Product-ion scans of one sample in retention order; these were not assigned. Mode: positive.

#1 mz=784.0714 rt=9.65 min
mz_array = { 117.0921, 157.1049, 157.1227, 175.1350, 184.0744, 186.1262, 233.1757, 389.2548, 447.2975, 505.3378, 563.3810, 621.4233, 679.4625, 737.5083 };
intensity_array = { 160, 88, 75, 167, 1000, 106, 121, 177, 182, 186, 135, 162, 119, 105 };

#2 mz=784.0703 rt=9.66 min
mz_array = { 117.0919, 157.1044, 175.1337, 184.0748, 185.0758, 186.1260, 233.1754, 389.2529, 447.2981, 505.3387, 563.3815, 621.4257, 679.4634, 737.5076 };
intensity_array = { 206, 88, 157, 1000, 67, 90, 71, 181, 181, 186, 195, 153, 122, 89 };

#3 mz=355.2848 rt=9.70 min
mz_array = { 95.0866, 174.9883, 184.0743, 355.2861 };
intensity_array = { 52, 51, 51, 1000 };

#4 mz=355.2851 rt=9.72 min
mz_array = { 184.0776, 353.2184, 355.2846 };
intensity_array = { 46, 36, 1000 };

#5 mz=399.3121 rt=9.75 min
mz_array = { 133.9750, 159.1193, 379.3183, 396.4619, 397.2959, 397.3554, 397.4636, 399.3105 };
intensity_array = { 38, 29, 34, 110, 34, 40, 101, 1000 };

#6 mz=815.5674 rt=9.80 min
mz_array = { 117.0917, 157.1056, 175.1340, 186.1257, 233.1789, 389.2540, 447.2952, 505.3351, 563.3830, 621.4233, 679.4676, 737.5053, 795.5489, 815.5674 };
intensity_array = { 39, 40, 42, 32, 26, 38, 63, 61, 53, 44, 46, 36, 25, 1000 };

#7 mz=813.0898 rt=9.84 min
mz_array = { 117.0921, 157.1047, 157.1230, 175.1342, 186.1259, 233.1767, 389.2537, 447.2955, 505.3394, 563.3815, 621.4250, 679.4636, 737.5067, 795.5535 };
intensity_array = { 608, 409, 373, 913, 384, 496, 797, 1000, 896, 756, 622, 541, 584, 425 };

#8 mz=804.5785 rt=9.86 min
mz_array = { 115.0769, 117.0921, 157.1240, 175.1344, 184.0750, 186.1266, 233.1774, 389.2539, 447.2952, 505.3391, 563.3818, 621.4232, 679.4631, 737.5057 };
intensity_array = { 327, 1000, 496, 797, 311, 408, 552, 593, 783, 705, 610, 566, 651, 444 };

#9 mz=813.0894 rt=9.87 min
mz_array = { 117.0912, 157.1038, 157.1229, 175.1347, 186.1256, 215.1476, 233.1761, 389.2539, 447.2973, 505.3377, 563.3823, 621.4216, 679.4636, 737.5096 };
intensity_array = { 710, 324, 317, 728, 443, 334, 356, 673, 1000, 935, 863, 618, 531, 582 };

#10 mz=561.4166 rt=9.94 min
mz_array = { 249.1104, 275.1246, 277.1438, 282.2812, 299.3094, 310.3113, 558.4223, 559.4045, 561.4157 };
intensity_array = { 18, 20, 15, 13, 12, 12, 13, 63, 1000 };

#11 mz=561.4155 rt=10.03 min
mz_array = { 99.0798, 117.0928, 275.1230, 275.1626, 282.2852, 380.7493, 389.2546, 409.2724, 438.2949, 447.2966, 467.3144, 496.3328, 559.4005, 561.4157 };
intensity_array = { 25, 32, 50, 24, 22, 31, 65, 26, 40, 68, 26, 24, 118, 1000 };

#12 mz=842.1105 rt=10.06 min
mz_array = { 117.0921, 157.1066, 157.1235, 175.1340, 186.1265, 233.1772, 389.2530, 447.2961, 505.3357, 563.3817, 621.4201, 679.4619, 737.5026, 795.5446 };
intensity_array = { 952, 390, 475, 1000, 461, 397, 625, 840, 826, 821, 833, 559, 527, 406 };

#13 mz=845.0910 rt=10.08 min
mz_array = { 117.0923, 175.1345, 233.1773, 389.2526, 447.2963, 505.3372, 563.3813, 564.3835, 621.4227, 679.4667, 737.5006, 795.5475, 843.5787, 845.0904 };
intensity_array = { 38, 43, 43, 63, 56, 76, 69, 32, 62, 42, 52, 33, 62, 1000 };

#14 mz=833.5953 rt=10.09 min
mz_array = { 117.0916, 157.1064, 157.1205, 175.1339, 186.1258, 233.1768, 389.2539, 447.2959, 505.3377, 563.3812, 621.4213, 679.4645, 795.5517, 830.0660 };
intensity_array = { 932, 429, 413, 1000, 412, 558, 719, 745, 826, 672, 688, 513, 456, 446 };

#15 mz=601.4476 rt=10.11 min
mz_array = { 315.1586, 317.1744, 318.1782, 319.1860, 319.2289, 599.4316, 601.4486 };
intensity_array = { 34, 1000, 186, 28, 25, 46, 331 };

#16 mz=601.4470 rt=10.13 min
mz_array = { 315.1584, 317.1743, 318.1781, 319.1790, 411.3643, 412.3681, 599.4334, 601.4472 };
intensity_array = { 28, 1000, 170, 26, 205, 69, 33, 295 };

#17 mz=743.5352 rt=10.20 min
mz_array = { 117.0915, 380.2452, 389.2559, 409.2726, 438.2920, 438.7924, 447.2932, 467.3164, 467.8116, 525.3533, 563.3795, 621.4208, 679.4576, 737.5112 };
intensity_array = { 572, 424, 544, 876, 730, 598, 949, 1000, 550, 901, 584, 688, 685, 850 };

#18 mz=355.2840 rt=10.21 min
mz_array = { 354.3782, 354.4136, 355.2852 };
intensity_array = { 118, 50, 1000 };

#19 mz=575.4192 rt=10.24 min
mz_array = { 108.0872, 115.0769, 117.0922, 157.1235, 166.1309, 175.1360, 186.1257, 233.1777, 261.1501, 447.2896, 505.3374, 563.3824, 573.4158, 575.4240 };
intensity_array = { 133, 61, 130, 108, 89, 65, 47, 67, 65, 78, 85, 51, 132, 1000 };

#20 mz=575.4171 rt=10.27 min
mz_array = { 87.0449, 108.0859, 115.0754, 117.0919, 137.1056, 175.1334, 186.1270, 233.1743, 389.2524, 447.2966, 505.3416, 563.3795, 573.4441, 575.4207 };
intensity_array = { 281, 333, 229, 174, 145, 152, 110, 150, 127, 265, 137, 113, 210, 1000 };

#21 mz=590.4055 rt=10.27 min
mz_array = { 174.0723, 203.0944, 232.1157, 247.0496, 249.0617, 251.0618, 305.1711, 333.2043, 389.2508, 409.2708, 505.3331, 539.2700, 563.3806, 590.4042 };
intensity_array = { 78, 87, 72, 58, 70, 52, 60, 52, 65, 60, 71, 52, 62, 1000 };

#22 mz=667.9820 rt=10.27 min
mz_array = { 89.0604, 133.0885, 144.0780, 166.0943, 177.1129, 188.1042, 283.1752, 333.1891, 365.1402, 401.2388, 664.4759, 665.4999 };
intensity_array = { 390, 1000, 396, 302, 753, 254, 149, 178, 292, 185, 247, 346 };

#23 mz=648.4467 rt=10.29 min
mz_array = { 89.0605, 133.0867, 144.0789, 166.0911, 177.1121, 188.1026, 221.1389, 333.1705, 337.1074, 338.1069, 369.2645, 645.4720, 646.4769, 648.4469 };
intensity_array = { 35, 46, 44, 30, 26, 23, 25, 40, 281, 33, 14, 181, 89, 1000 };

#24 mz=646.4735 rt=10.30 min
mz_array = { 89.0610, 117.0901, 133.0869, 144.0775, 166.0899, 177.1132, 188.1047, 333.1693, 337.1065, 361.1964, 613.3413, 643.4860, 644.4676, 646.4749 };
intensity_array = { 388, 97, 484, 207, 238, 365, 236, 333, 1000, 106, 97, 170, 101, 790 };

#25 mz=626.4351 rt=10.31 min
mz_array = { 89.0599, 133.0872, 177.1128, 477.9926, 478.9949, 540.0105, 541.0099, 542.0140, 559.0214, 622.0351, 623.0355, 624.0380, 626.4350 };
intensity_array = { 21, 20, 24, 23, 37, 21, 90, 26, 39, 37, 1000, 260, 592 };

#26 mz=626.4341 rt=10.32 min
mz_array = { 133.0864, 476.9954, 478.9937, 540.0074, 541.0106, 559.0250, 622.0339, 623.0346, 624.0362, 626.4330 };
intensity_array = { 33, 21, 30, 26, 97, 28, 49, 1000, 252, 437 };

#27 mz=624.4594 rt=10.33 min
mz_array = { 393.9727, 475.9959, 477.9917, 540.0087, 558.0196, 622.0325 };
intensity_array = { 22, 22, 43, 112, 40, 1000 };

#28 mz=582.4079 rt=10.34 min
mz_array = { 89.0596, 133.0872, 144.0783, 166.0909, 177.1125, 188.1058, 301.1789, 389.2533, 409.2703, 438.2909, 447.2957, 525.2897, 569.3200, 582.4078 };
intensity_array = { 27, 45, 41, 25, 30, 12, 26, 17, 11, 10, 17, 15, 18, 1000 };

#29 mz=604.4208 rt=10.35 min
mz_array = { 89.0610, 133.0880, 144.0770, 166.0921, 177.1152, 221.1402, 293.1740, 317.1718, 319.1931, 365.1411, 569.3098, 601.4576, 602.4485, 604.4212 };
intensity_array = { 17, 62, 38, 38, 36, 17, 14, 17, 19, 13, 15, 25, 20, 1000 };

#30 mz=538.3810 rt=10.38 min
mz_array = { 89.0607, 133.0881, 144.0806, 166.0901, 177.1130, 262.2550, 263.2584, 280.2655, 336.8030, 363.7946, 381.8073, 426.7965, 525.2944, 538.3812 };
intensity_array = { 34, 26, 25, 27, 24, 220, 39, 54, 45, 17, 44, 37, 45, 1000 };

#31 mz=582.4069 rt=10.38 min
mz_array = { 89.0606, 133.0889, 144.0772, 166.0900, 177.1131, 188.1063, 210.1162, 301.1777, 447.3040, 505.3366, 558.0173, 569.3159, 570.3220, 582.4083 };
intensity_array = { 44, 45, 57, 27, 47, 20, 16, 58, 16, 18, 32, 35, 18, 1000 };

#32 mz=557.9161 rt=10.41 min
mz_array = { 81.0703, 95.0864, 144.0754, 166.0910, 177.1137, 264.2717, 265.2767, 281.2544, 299.2595, 555.4717 };
intensity_array = { 596, 759, 667, 582, 950, 830, 865, 638, 1000, 716 };

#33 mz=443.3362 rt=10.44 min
mz_array = { 179.0657, 259.0349, 389.1766, 440.5163, 441.3104, 443.3358 };
intensity_array = { 41, 45, 96, 37, 34, 1000 };

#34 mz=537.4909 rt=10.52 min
mz_array = { 95.0867, 109.1017, 250.2542, 262.2546, 263.2572, 264.2677, 280.2649, 282.2802, 318.7960, 336.8077, 354.8152, 381.8021, 426.8009, 518.4868 };
intensity_array = { 67, 72, 148, 1000, 231, 143, 177, 116, 115, 124, 94, 223, 229, 65 };

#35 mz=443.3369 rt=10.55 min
mz_array = { 179.0711, 259.0317, 315.0970, 389.1736, 443.3367 };
intensity_array = { 34, 39, 47, 40, 1000 };

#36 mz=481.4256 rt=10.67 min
mz_array = { 81.0715, 133.9775, 481.4268 };
intensity_array = { 25, 19, 1000 };

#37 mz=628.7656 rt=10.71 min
mz_array = { 117.0909, 174.0735, 203.0929, 232.1161, 249.0629, 317.1737, 389.2500, 447.2942, 505.3357, 563.3803, 621.4193, 625.5052, 626.5093, 628.7646 };
intensity_array = { 49, 73, 69, 53, 56, 206, 89, 105, 81, 74, 81, 66, 63, 1000 };

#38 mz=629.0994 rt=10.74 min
mz_array = { 117.0923, 174.0717, 203.0941, 232.1144, 249.0640, 389.2547, 409.2686, 438.2901, 447.2932, 505.3376, 563.3771, 621.4223, 625.5004, 629.0988 };
intensity_array = { 49, 85, 53, 62, 46, 81, 49, 48, 110, 86, 76, 82, 56, 1000 };

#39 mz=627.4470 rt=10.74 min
mz_array = { 117.0917, 174.0725, 203.0937, 232.1155, 389.2527, 409.2694, 438.2909, 447.2938, 505.3375, 542.0153, 563.3820, 624.0350, 625.0400, 625.5018 };
intensity_array = { 166, 153, 180, 160, 200, 191, 156, 230, 212, 160, 184, 1000, 185, 360 };

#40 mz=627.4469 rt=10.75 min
mz_array = { 117.0916, 155.0800, 203.0919, 232.1150, 261.1353, 389.2564, 409.2694, 447.2961, 505.3402, 563.3783, 621.4242, 624.0362, 625.0444, 625.5040 };
intensity_array = { 137, 128, 182, 122, 128, 229, 169, 234, 190, 176, 225, 1000, 142, 286 };

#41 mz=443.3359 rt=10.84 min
mz_array = { 157.1058, 179.0696, 259.0291, 315.1055, 333.1076, 371.1629, 389.1688, 441.3277, 443.3377 };
intensity_array = { 24, 42, 26, 55, 33, 25, 111, 28, 1000 };

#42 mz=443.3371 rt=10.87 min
mz_array = { 115.9672, 177.0283, 179.0702, 259.0378, 315.1021, 333.1060, 371.1621, 389.1704, 441.3298, 443.3375 };
intensity_array = { 37, 41, 76, 81, 69, 41, 44, 61, 44, 1000 };

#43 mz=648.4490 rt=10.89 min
mz_array = { 117.0920, 157.1232, 174.0715, 232.1156, 337.1067, 389.2551, 409.2704, 438.2967, 447.2919, 505.3361, 554.3782, 563.3772, 621.4176, 648.4465 };
intensity_array = { 96, 48, 79, 50, 281, 63, 88, 58, 107, 107, 45, 82, 60, 1000 };

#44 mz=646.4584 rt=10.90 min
mz_array = { 117.0920, 174.0731, 186.1252, 203.0941, 232.1135, 337.1065, 371.2460, 389.2541, 447.2949, 467.3122, 496.3392, 505.3357, 563.3818, 621.4236 };
intensity_array = { 669, 486, 411, 527, 369, 658, 356, 761, 1000, 396, 376, 586, 534, 412 };

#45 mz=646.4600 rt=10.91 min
mz_array = { 117.0918, 174.0745, 175.1329, 186.1252, 337.1076, 380.2494, 389.2542, 409.2687, 438.2898, 447.2924, 467.3110, 505.3402, 563.3801, 621.4214 };
intensity_array = { 753, 418, 385, 520, 609, 384, 594, 695, 625, 841, 526, 1000, 794, 566 };

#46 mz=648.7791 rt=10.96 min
mz_array = { 117.0917, 174.0724, 337.1058, 380.2511, 389.2525, 409.2696, 438.2913, 447.2930, 467.3145, 496.3327, 505.3380, 563.3801, 621.4208, 648.7813 };
intensity_array = { 84, 62, 174, 109, 102, 90, 102, 135, 87, 101, 110, 128, 125, 1000 };

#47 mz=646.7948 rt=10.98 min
mz_array = { 117.0916, 203.0932, 337.1049, 380.2496, 389.2523, 409.2702, 438.2910, 438.7920, 447.2944, 467.3122, 496.3334, 505.3354, 563.3786, 621.4206 };
intensity_array = { 486, 405, 438, 429, 729, 406, 627, 368, 1000, 636, 507, 897, 769, 748 };

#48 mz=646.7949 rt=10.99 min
mz_array = { 117.0920, 174.0726, 175.1338, 232.1144, 337.1045, 380.2475, 389.2531, 409.2699, 438.2899, 447.2941, 467.3132, 505.3388, 563.3772, 621.4201 };
intensity_array = { 748, 382, 482, 618, 462, 553, 796, 660, 471, 1000, 565, 827, 890, 558 };

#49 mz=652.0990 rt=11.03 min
mz_array = { 174.0726, 203.0925, 232.1145, 249.0638, 337.1064, 505.3350, 563.3786, 621.4243, 648.1091, 648.4453, 648.7818, 649.1160, 649.4482, 649.7833 };
intensity_array = { 107, 81, 104, 123, 431, 93, 102, 95, 87, 978, 1000, 540, 217, 93 };

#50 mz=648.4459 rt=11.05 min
mz_array = { 117.0912, 174.0728, 175.1347, 337.1078, 389.2521, 409.2716, 438.2919, 447.2965, 467.3139, 496.3371, 505.3393, 563.3795, 621.4202, 648.4470 };
intensity_array = { 60, 37, 38, 110, 82, 50, 49, 105, 58, 52, 83, 77, 80, 1000 };

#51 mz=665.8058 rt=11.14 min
mz_array = { 117.0911, 157.1039, 175.1331, 313.1982, 380.2478, 389.2538, 409.2701, 447.2944, 467.8194, 505.3345, 525.3538, 563.3822, 621.4287, 663.4674 };
intensity_array = { 888, 479, 395, 415, 625, 369, 569, 681, 403, 443, 417, 513, 1000, 668 };

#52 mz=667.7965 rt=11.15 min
mz_array = { 117.0925, 175.1345, 186.1264, 273.1943, 389.2503, 438.2911, 447.2946, 467.3158, 505.3383, 506.3417, 563.3758, 621.4192, 622.4224, 667.7939 };
intensity_array = { 88, 51, 46, 48, 70, 101, 98, 54, 87, 43, 93, 67, 44, 1000 };

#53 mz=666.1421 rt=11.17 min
mz_array = { 117.0923, 175.1322, 389.2495, 409.2690, 409.7744, 438.2894, 438.7975, 447.2950, 467.3103, 496.3334, 505.3395, 563.3814, 621.4224, 663.4696 };
intensity_array = { 462, 344, 566, 895, 521, 368, 359, 782, 525, 494, 857, 596, 1000, 383 };

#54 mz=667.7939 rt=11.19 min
mz_array = { 117.0916, 175.1332, 186.1256, 331.2125, 389.2548, 409.2694, 438.2880, 447.2959, 467.3143, 496.3315, 505.3361, 563.3808, 621.4244, 667.7943 };
intensity_array = { 62, 63, 47, 48, 85, 102, 75, 91, 51, 51, 80, 69, 78, 1000 };

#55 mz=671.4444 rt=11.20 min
mz_array = { 174.0705, 232.1161, 249.0635, 261.1384, 307.1082, 447.2977, 563.3748, 621.4213, 667.4564, 667.7938, 668.1277, 668.4626, 668.7957, 669.1300 };
intensity_array = { 68, 65, 53, 44, 47, 50, 48, 45, 82, 788, 1000, 553, 208, 63 };

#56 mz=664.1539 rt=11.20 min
mz_array = { 117.0919, 157.1052, 175.1347, 371.2433, 380.2467, 389.2526, 409.2682, 438.2916, 447.2957, 467.3114, 496.3306, 505.3391, 563.3805, 621.4202 };
intensity_array = { 667, 455, 559, 435, 494, 738, 477, 884, 1000, 563, 498, 733, 619, 622 };

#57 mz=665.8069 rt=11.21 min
mz_array = { 117.0919, 175.1337, 233.1772, 380.2476, 389.2552, 409.2690, 438.2899, 438.7945, 447.2951, 467.3135, 496.3347, 505.3382, 563.3797, 621.4183 };
intensity_array = { 980, 496, 427, 694, 818, 784, 770, 518, 1000, 798, 437, 974, 791, 931 };

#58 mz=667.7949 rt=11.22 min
mz_array = { 117.0911, 175.1344, 380.2484, 389.2517, 409.2697, 438.2942, 447.2941, 467.3122, 467.8142, 496.3335, 505.3375, 563.3777, 621.4203, 667.7941 };
intensity_array = { 81, 39, 75, 78, 71, 59, 118, 77, 39, 47, 89, 59, 77, 1000 };

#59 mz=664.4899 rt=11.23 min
mz_array = { 117.0913, 175.1340, 380.2496, 389.2525, 409.2681, 409.7708, 438.2913, 438.7927, 447.2946, 467.3102, 496.3340, 505.3358, 563.3762, 621.4216 };
intensity_array = { 748, 792, 643, 896, 888, 463, 722, 478, 1000, 555, 429, 967, 669, 997 };

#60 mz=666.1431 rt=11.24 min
mz_array = { 117.0909, 175.1345, 380.2482, 389.2532, 409.2698, 438.2917, 447.2971, 467.3136, 467.8121, 496.3352, 496.8342, 505.3351, 563.3798, 621.4230 };
intensity_array = { 715, 393, 542, 747, 684, 745, 1000, 614, 338, 439, 353, 789, 664, 904 };

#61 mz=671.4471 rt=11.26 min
mz_array = { 174.0730, 203.0934, 249.0654, 305.0952, 307.1082, 539.2779, 621.4175, 655.3620, 667.4596, 667.7942, 668.1281, 668.4647, 668.7979, 669.1244 };
intensity_array = { 48, 48, 35, 36, 41, 33, 59, 40, 89, 845, 1000, 615, 215, 52 };

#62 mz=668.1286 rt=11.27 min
mz_array = { 117.0917, 175.1338, 380.2477, 389.2528, 409.2697, 438.2907, 447.2956, 467.3102, 496.3310, 505.3364, 525.3539, 563.3773, 621.4185, 668.1282 };
intensity_array = { 114, 55, 83, 115, 95, 103, 131, 87, 73, 111, 62, 105, 117, 1000 };

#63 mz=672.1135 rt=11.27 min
mz_array = { 174.0729, 209.0329, 247.0504, 249.0635, 261.1369, 307.1042, 481.2339, 563.3844, 597.3170, 621.4207, 668.1269, 668.4628, 668.7958, 669.1313 };
intensity_array = { 182, 169, 180, 203, 181, 205, 185, 234, 202, 235, 220, 1000, 897, 406 };

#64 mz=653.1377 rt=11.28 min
mz_array = { 108.0872, 115.0754, 117.0925, 137.1070, 157.1207, 175.1335, 233.1737, 337.1086, 338.1126, 389.2536, 447.2938, 505.3392, 563.3822, 621.4198 };
intensity_array = { 347, 139, 353, 241, 190, 256, 162, 1000, 289, 128, 199, 117, 88, 100 };

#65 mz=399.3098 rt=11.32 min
mz_array = { 115.9648, 116.9741, 117.9597, 147.1164, 161.1311, 191.1417, 248.0703, 264.1043, 345.1627, 352.6797, 353.1809, 353.6800, 397.2940, 399.3096 };
intensity_array = { 63, 36, 34, 79, 53, 38, 59, 83, 38, 267, 66, 49, 34, 1000 };

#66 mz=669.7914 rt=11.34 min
mz_array = { 389.2534, 409.7703, 447.2950, 505.3371, 563.3811, 621.4237, 667.4599, 667.7932, 668.1285 };
intensity_array = { 20, 20, 25, 30, 26, 24, 868, 1000, 600 };

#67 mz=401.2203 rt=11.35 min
mz_array = { 115.9650, 116.9728, 147.1168, 191.1443, 248.0734, 264.0997, 266.1002, 271.1107, 344.6707, 352.6812, 353.1818, 353.6820, 354.1810, 399.3108 };
intensity_array = { 76, 133, 94, 139, 157, 115, 82, 84, 80, 572, 298, 180, 103, 1000 };

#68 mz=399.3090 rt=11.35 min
mz_array = { 115.9643, 116.9706, 147.1207, 248.0695, 250.0647, 264.1039, 278.0856, 324.6512, 325.1486, 328.0365, 352.6808, 353.1789, 353.6771, 399.3108 };
intensity_array = { 56, 41, 67, 82, 47, 67, 38, 66, 43, 34, 294, 60, 98, 1000 };

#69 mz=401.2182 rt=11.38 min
mz_array = { 115.9642, 133.9761, 147.1167, 208.0422, 250.0658, 264.1061, 266.0995, 271.1144, 324.6523, 344.6673, 352.6823, 353.1799, 354.6762, 399.3100 };
intensity_array = { 63, 43, 55, 75, 39, 44, 39, 46, 53, 66, 193, 76, 42, 1000 };

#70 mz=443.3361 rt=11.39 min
mz_array = { 179.0712, 259.0356, 264.1026, 266.0985, 315.0975, 333.1054, 344.6675, 352.6809, 353.1839, 353.6826, 354.1833, 389.1743, 403.2050, 443.3363 };
intensity_array = { 63, 85, 44, 39, 58, 69, 34, 370, 122, 155, 55, 118, 36, 1000 };

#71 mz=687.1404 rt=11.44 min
mz_array = { 117.0907, 351.2254, 380.2455, 389.2534, 409.2675, 438.2850, 438.7913, 447.2908, 467.3097, 505.3371, 563.3743, 621.4230, 679.4619, 687.1418 };
intensity_array = { 76, 58, 57, 78, 82, 85, 48, 68, 49, 85, 63, 67, 99, 1000 };

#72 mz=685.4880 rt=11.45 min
mz_array = { 115.0766, 117.0919, 175.1350, 380.2477, 389.2514, 409.2737, 438.2929, 447.2980, 467.3127, 496.3380, 505.3386, 563.3801, 621.4251, 679.4658 };
intensity_array = { 466, 774, 500, 470, 601, 623, 729, 1000, 584, 543, 955, 584, 980, 854 };

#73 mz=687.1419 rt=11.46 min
mz_array = { 117.0908, 175.1338, 380.2520, 389.2517, 409.2700, 438.2923, 447.2944, 467.3073, 467.8129, 505.3364, 563.3821, 621.4218, 679.4648, 687.1408 };
intensity_array = { 53, 55, 77, 84, 83, 69, 87, 106, 52, 84, 53, 78, 52, 1000 };

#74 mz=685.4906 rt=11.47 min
mz_array = { 117.0916, 175.1361, 313.2016, 380.2480, 389.2517, 409.2704, 438.2916, 447.2977, 467.3062, 467.8149, 505.3376, 563.3839, 621.4196, 679.4620 };
intensity_array = { 1000, 593, 465, 474, 657, 677, 881, 894, 724, 564, 564, 495, 678, 982 };

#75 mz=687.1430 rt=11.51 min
mz_array = { 117.0919, 380.2482, 389.2509, 409.2698, 438.2908, 447.2945, 467.3147, 467.8121, 496.3302, 505.3393, 563.3780, 621.4200, 679.4611, 687.1412 };
intensity_array = { 47, 60, 67, 57, 61, 86, 60, 44, 55, 83, 67, 63, 85, 1000 };

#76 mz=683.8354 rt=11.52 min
mz_array = { 117.0917, 175.1336, 380.2448, 389.2522, 409.2665, 438.2901, 447.2910, 467.3105, 496.3312, 505.3382, 525.3500, 563.3785, 621.4205, 679.4611 };
intensity_array = { 606, 436, 554, 814, 839, 851, 695, 800, 1000, 835, 448, 844, 911, 884 };

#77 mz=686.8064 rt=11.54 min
mz_array = { 117.0915, 380.2476, 389.2523, 409.2690, 438.2924, 447.2915, 467.3112, 467.8116, 496.3330, 505.3369, 563.3766, 621.4230, 679.4614, 686.8071 };
intensity_array = { 63, 57, 76, 65, 69, 97, 63, 43, 59, 70, 58, 81, 77, 1000 };

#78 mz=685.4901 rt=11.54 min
mz_array = { 117.0916, 175.1329, 186.1258, 380.2476, 389.2530, 409.2690, 438.2905, 438.7931, 447.2961, 467.3098, 505.3385, 563.3776, 621.4213, 679.4670 };
intensity_array = { 519, 457, 454, 622, 800, 951, 677, 534, 1000, 778, 904, 823, 673, 886 };

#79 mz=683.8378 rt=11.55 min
mz_array = { 117.0916, 175.1326, 380.2479, 389.2516, 409.2706, 438.2907, 447.2945, 467.3110, 467.8132, 496.3319, 505.3358, 563.3801, 621.4216, 679.4651 };
intensity_array = { 646, 579, 638, 753, 1000, 614, 922, 788, 430, 590, 695, 584, 642, 978 };

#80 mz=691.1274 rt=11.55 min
mz_array = { 174.0732, 232.1141, 305.0936, 365.1513, 423.1888, 505.3327, 621.4259, 679.4618, 687.1402, 687.4747, 687.8094, 688.1467, 688.4822, 688.8116 };
intensity_array = { 48, 39, 38, 34, 38, 39, 73, 48, 132, 1000, 652, 470, 146, 43 };

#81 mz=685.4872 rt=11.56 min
mz_array = { 117.0919, 175.1328, 380.2461, 389.2537, 409.2689, 438.2907, 447.2934, 467.3099, 467.8149, 496.3326, 505.3369, 563.3805, 621.4247, 679.4619 };
intensity_array = { 685, 637, 536, 671, 687, 878, 1000, 706, 528, 570, 753, 725, 676, 925 };

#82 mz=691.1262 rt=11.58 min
mz_array = { 174.0754, 209.0318, 232.1143, 249.0650, 307.1031, 563.3760, 621.4195, 679.4659, 687.1417, 687.4752, 687.8090, 688.1465, 688.4774, 688.8199 };
intensity_array = { 61, 42, 42, 58, 51, 55, 61, 58, 144, 1000, 908, 428, 104, 54 };

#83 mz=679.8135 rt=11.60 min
mz_array = { 117.0921, 175.1348, 337.1072, 365.1378, 389.2498, 409.2715, 438.2906, 447.2950, 467.3104, 496.3309, 505.3366, 525.3489, 563.3812, 621.4201 };
intensity_array = { 317, 222, 472, 1000, 283, 297, 312, 385, 250, 189, 264, 175, 233, 196 };

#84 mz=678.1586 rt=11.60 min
mz_array = { 117.0911, 337.1062, 351.2253, 365.1380, 366.1415, 380.2457, 389.2531, 409.2678, 438.2898, 447.2922, 467.3116, 496.3322, 505.3379, 563.3772 };
intensity_array = { 157, 539, 163, 1000, 222, 156, 229, 371, 264, 251, 212, 183, 323, 201 };

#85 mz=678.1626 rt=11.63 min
mz_array = { 117.0912, 337.1053, 365.1374, 366.1407, 380.2480, 389.2534, 409.2679, 409.7662, 438.2896, 438.7963, 447.2950, 467.3144, 505.3345, 525.3548 };
intensity_array = { 140, 368, 1000, 245, 168, 146, 178, 131, 200, 122, 240, 154, 149, 140 };

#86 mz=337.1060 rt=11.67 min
mz_array = { 121.1009, 335.1832, 335.2267, 337.1048 };
intensity_array = { 42, 140, 45, 1000 };

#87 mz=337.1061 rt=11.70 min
mz_array = { 115.9646, 171.0018, 335.1821, 337.1064 };
intensity_array = { 46, 46, 170, 1000 };

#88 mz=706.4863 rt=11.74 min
mz_array = { 365.1364, 366.1380, 380.2436, 389.2514, 409.2636, 438.2944, 447.2952, 467.3089, 496.8288, 505.3359, 506.3368, 563.3743, 679.4675, 706.4882 };
intensity_array = { 752, 79, 67, 87, 82, 109, 66, 56, 53, 103, 61, 60, 65, 1000 };

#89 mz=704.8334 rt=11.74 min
mz_array = { 117.0899, 157.1252, 365.1367, 366.1414, 409.2671, 447.2937, 467.3117, 467.8125, 496.3356, 505.3433, 554.3768, 563.3792, 621.4270, 679.4608 };
intensity_array = { 126, 91, 1000, 174, 123, 168, 204, 114, 88, 108, 90, 131, 122, 131 };

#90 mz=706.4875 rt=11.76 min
mz_array = { 117.0906, 313.2031, 365.1383, 366.1356, 380.2452, 409.2682, 438.2880, 447.2971, 467.3071, 496.3316, 525.3526, 563.3735, 679.4622, 706.4885 };
intensity_array = { 45, 41, 413, 62, 45, 49, 95, 48, 68, 52, 46, 56, 86, 1000 };

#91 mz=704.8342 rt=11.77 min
mz_array = { 117.0899, 175.1345, 351.2252, 365.1363, 389.2556, 409.2690, 438.2920, 438.7928, 447.2912, 467.3085, 496.3336, 505.3347, 621.4133, 679.4629 };
intensity_array = { 187, 148, 129, 1000, 217, 241, 262, 131, 149, 156, 129, 204, 130, 204 };

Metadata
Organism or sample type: Homo sapiens
Acquired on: maXis
Study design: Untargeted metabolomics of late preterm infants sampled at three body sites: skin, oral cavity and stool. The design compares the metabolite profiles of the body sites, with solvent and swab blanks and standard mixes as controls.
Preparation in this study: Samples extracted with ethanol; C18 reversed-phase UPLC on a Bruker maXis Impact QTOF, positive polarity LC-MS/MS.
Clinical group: healthy late preterm infant
Material: oral cavity swab
Method: C18 RP-UPLC maXis Impact positive mode
